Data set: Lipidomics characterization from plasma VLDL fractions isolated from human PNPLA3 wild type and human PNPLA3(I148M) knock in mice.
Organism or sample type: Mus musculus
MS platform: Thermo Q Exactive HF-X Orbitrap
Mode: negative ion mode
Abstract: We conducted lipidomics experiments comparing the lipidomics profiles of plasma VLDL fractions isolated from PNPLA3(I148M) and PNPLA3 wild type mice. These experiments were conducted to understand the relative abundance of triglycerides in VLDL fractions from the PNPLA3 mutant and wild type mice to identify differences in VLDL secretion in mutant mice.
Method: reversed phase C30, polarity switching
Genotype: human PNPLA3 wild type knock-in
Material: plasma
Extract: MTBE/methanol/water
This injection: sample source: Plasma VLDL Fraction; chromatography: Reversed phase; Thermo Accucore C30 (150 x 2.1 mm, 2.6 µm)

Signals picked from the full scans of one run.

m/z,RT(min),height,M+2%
249.0449,0.27,4.8e5,-
210.8838,0.60,4.3e5,-
248.9046,0.60,4.1e5,-
249.0495,0.60,3.8e5,-
356.9011,0.92,1.3e6,54
312.9111,0.92,5.5e5,-
560.8763,0.93,3.7e5,-
348.8699,0.95,2.7e6,-
346.8722,0.96,3.6e6,-
350.8675,0.96,5.1e5,-
273.8275,0.98,2.0e6,-
275.8243,0.98,1.8e6,-
205.8395,0.99,1.7e7,-
207.8365,0.99,1.6e7,-
257.8192,0.99,1.2e7,-
255.8224,0.99,1.2e7,-
201.8017,0.99,8.0e6,-
209.8335,0.99,5.4e6,-
259.8160,0.99,4.6e6,-
299.8663,0.99,2.5e6,-
297.8694,0.99,2.4e6,-
219.8915,0.99,1.6e6,-
339.9164,0.99,1.2e6,-
341.9134,0.99,1.1e6,-
203.8441,0.99,1.1e6,-
217.8653,0.99,9.4e5,-
301.8632,0.99,9.0e5,-
219.8452,0.99,7.7e5,-
221.8515,0.99,7.5e5,-
223.8485,0.99,7.3e5,-
265.8512,0.99,6.4e5,-
211.8306,0.99,5.6e5,-
249.0430,0.99,5.0e5,-
343.9106,0.99,4.4e5,-
267.8477,0.99,4.2e5,-
225.8456,0.99,3.7e5,-
215.8683,1.01,1.7e6,-
241.9944,1.01,4.2e5,-
248.8981,1.04,4.1e5,-
201.8018,1.07,1.3e6,-
248.9017,1.07,5.3e5,-
248.9046,1.16,3.7e5,-
242.1764,1.23,3.7e5,-
225.0718,1.29,8.6e5,-
209.0946,1.29,6.1e5,-
536.9751,1.31,4.3e5,56
249.0484,1.34,4.3e5,-
237.1261,1.38,5.7e5,-
293.1763,1.40,8.2e5,-
239.1291,1.43,3.7e5,-
249.0431,1.49,4.4e5,-
346.8722,1.58,3.9e6,-
265.1576,1.58,4.4e5,-
348.8699,1.62,2.9e6,-
265.1482,1.67,8.5e5,-
231.9317,1.68,1.2e6,-
297.1533,1.74,5.2e5,-
350.8675,1.82,5.3e5,-
249.0484,1.92,4.5e5,-
309.1745,1.94,4.2e5,-
248.8977,2.01,4.5e5,-
311.1690,2.04,1.0e6,5
312.9111,2.13,7.3e5,-
249.0483,2.13,4.1e5,-
538.3158,2.28,9.4e5,5
612.3317,2.31,2.7e6,9
293.1793,2.35,3.9e5,-
524.2790,2.39,3.3e6,5
588.3317,2.44,5.5e6,7
329.1083,2.44,4.4e5,-
248.9050,2.44,3.7e5,-
325.1846,2.45,7.0e5,-
358.1074,2.46,4.5e5,-
564.3315,2.53,1.1e7,7
504.3102,2.53,4.3e5,-
500.2792,2.54,2.1e6,6
248.8971,2.60,3.8e5,-
476.2789,2.62,9.0e5,-
248.9043,2.85,4.9e5,-
590.3473,2.88,6.1e5,11
249.0449,2.88,5.8e5,-
248.9001,2.93,6.0e5,-
356.9011,3.02,2.0e6,-
358.8992,3.02,9.6e5,-
231.9316,3.02,7.1e5,-
210.8838,3.02,4.7e5,-
249.0489,3.07,4.7e5,-
243.1100,3.15,7.2e5,-
480.3103,3.17,2.7e6,4
329.1083,3.17,9.7e5,-
289.1155,3.17,4.1e5,-
540.3316,3.18,6.2e7,5
357.1033,3.18,6.6e6,2
560.8764,3.18,7.6e5,-
572.8878,3.18,4.3e5,-
315.0926,3.20,1.3e6,-
608.3191,3.20,9.0e5,-
286.0660,3.20,6.0e5,-
1035.6658,3.20,5.5e5,18
570.8907,3.20,4.6e5,-
248.8971,3.20,3.8e5,-
343.0874,3.21,4.9e5,-
622.8615,3.21,3.7e5,-
452.2789,3.32,1.6e6,5
573.3909,3.38,6.8e6,6
572.3849,3.38,4.2e5,-
566.3471,3.39,1.1e7,6
249.0418,3.39,4.7e5,-
506.3257,3.39,4.0e5,-
248.9051,3.49,4.0e5,-
485.3386,3.52,2.6e6,4
249.0491,3.52,4.8e5,-
478.2946,3.56,6.2e5,-
248.8979,3.68,5.1e5,-
249.0453,3.79,6.2e5,-
248.9058,3.79,4.0e5,-
554.3470,3.98,9.7e5,-
249.0416,4.01,4.3e5,-
248.9014,4.07,6.4e5,-
248.8978,4.13,4.7e5,-
248.9032,4.32,6.7e5,-
249.0412,4.46,4.0e5,-
568.3628,4.52,3.0e6,6
249.0461,4.52,6.5e5,-
248.8975,4.52,5.2e5,-
248.8976,4.72,5.1e5,-
249.0500,4.76,4.0e5,-
231.9316,4.86,7.0e5,-
352.2863,4.88,1.8e6,-
248.9015,4.88,6.3e5,-
568.3629,4.94,3.7e7,6
357.1034,4.94,7.0e6,2
508.3412,4.94,1.4e6,5
315.0927,4.94,1.4e6,-
329.1083,4.94,1.0e6,-
636.3505,4.94,6.9e5,9
343.0874,4.94,4.9e5,-
248.8975,4.94,4.5e5,-
286.0660,4.95,6.5e5,-
620.8646,5.03,5.6e5,86
586.9036,5.04,5.8e5,-
584.9065,5.04,5.3e5,-
604.8519,5.04,4.0e5,-
249.0451,5.05,6.9e5,-
618.8677,5.05,4.6e5,-
518.9158,5.05,4.0e5,-
574.8847,5.05,3.9e5,-
588.9005,5.05,3.8e5,-
570.8906,5.07,5.8e5,-
594.3786,5.07,5.5e5,-
606.8492,5.08,4.7e5,89
226.9785,5.10,6.8e5,-
572.8876,5.10,6.7e5,-
480.3103,5.16,1.7e6,7
249.0431,5.46,5.9e5,-
249.0463,5.56,7.1e5,-
248.8971,5.56,4.3e5,-
249.0416,5.59,4.3e5,-
248.9010,5.74,7.2e5,-
248.9052,5.90,4.4e5,-
248.9537,6.01,3.7e5,-
249.0423,6.10,5.9e5,-
582.3785,6.10,5.0e5,-
249.0491,6.22,6.0e5,-
249.0457,6.33,7.9e5,-
248.9048,6.34,5.8e5,-
248.9022,6.43,8.0e5,-
552.8772,6.55,7.3e5,-
226.9785,6.55,7.3e5,-
538.8611,6.55,6.5e5,-
606.8491,6.55,6.5e5,71
550.8805,6.55,5.7e5,-
588.9004,6.55,5.0e5,-
572.8878,6.57,7.6e5,-
620.8647,6.57,7.1e5,85
538.9265,6.57,4.3e5,-
654.8259,6.58,4.3e5,-
502.9034,6.68,8.8e5,99
586.9035,6.68,7.2e5,-
618.8678,6.68,6.0e5,-
574.8847,6.68,5.8e5,35
468.9419,6.68,5.7e5,100
536.8641,6.68,4.7e5,-
540.8583,6.68,3.7e5,-
248.9615,6.70,2.8e6,-
518.9158,6.70,9.3e5,63
426.9681,6.70,8.9e5,-
516.9188,6.70,8.3e5,-
570.8907,6.70,7.8e5,-
584.9064,6.70,6.3e5,-
554.8739,6.70,6.0e5,44
506.8970,6.70,5.9e5,43
604.8519,6.70,5.5e5,-
482.9577,6.70,4.7e5,89
536.9294,6.70,4.6e5,-
568.8929,6.70,3.8e5,-
813.5992,6.71,1.3e6,17
280.9400,6.71,4.6e5,-
656.8231,6.73,3.8e5,-
249.0410,6.77,4.5e5,-
